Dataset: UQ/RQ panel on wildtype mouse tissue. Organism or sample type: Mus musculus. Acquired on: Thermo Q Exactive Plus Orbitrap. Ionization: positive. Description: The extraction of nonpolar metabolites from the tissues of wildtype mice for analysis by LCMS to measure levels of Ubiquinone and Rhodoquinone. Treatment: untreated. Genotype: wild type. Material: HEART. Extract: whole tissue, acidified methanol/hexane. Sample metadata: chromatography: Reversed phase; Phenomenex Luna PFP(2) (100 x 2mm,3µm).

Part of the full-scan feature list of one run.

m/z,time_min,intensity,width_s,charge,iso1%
686.402,7.53,3.0e4,5,-,-
774.450,7.53,2.0e4,7,-,-
814.647,7.53,1.4e4,12,-,-
820.604,7.53,1.2e4,32,-,-
845.619,7.54,1.3e4,15,-,-
857.771,7.56,2.4e4,7,-,-
666.462,7.56,1.8e4,22,-,-
852.811,7.56,1.3e4,4,-,-
916.757,7.57,2.2e4,9,-,-
839.671,7.57,1.2e4,2,-,-
903.247,7.60,1.3e4,7,1,70
667.460,7.61,1.6e4,17,-,-
670.423,7.61,1.2e4,8,-,-
705.513,7.61,1.2e4,6,-,-
791.546,7.62,2.2e4,41,-,-
727.458,7.62,1.6e4,8,-,-
788.609,7.62,1.5e4,35,-,-
801.596,7.62,1.3e4,10,-,-
939.735,7.63,3.2e4,59,1,77
701.407,7.63,1.4e4,4,1,40
945.727,7.63,1.3e4,9,-,-
969.719,7.63,1.2e4,4,-,-
843.690,7.63,1.2e4,7,-,-
933.683,7.64,3.0e4,6,-,-
915.725,7.64,2.4e4,14,-,-
868.707,7.64,2.2e4,23,-,-
925.742,7.64,2.2e4,7,-,-
927.721,7.64,1.7e4,4,1,79
887.706,7.64,1.6e4,12,-,-
943.724,7.64,1.5e4,12,-,-
866.688,7.64,1.4e4,31,-,-
901.694,7.64,1.3e4,4,-,-
862.608,7.64,1.2e4,29,-,-
908.663,7.67,1.6e4,5,-,-
744.579,7.68,1.2e4,53,-,-
934.697,7.69,1.9e4,10,-,-
914.736,7.69,1.8e4,15,-,-
861.612,7.69,1.7e4,19,-,-
843.677,7.69,1.3e4,9,-,-
818.460,7.69,1.2e4,17,-,-
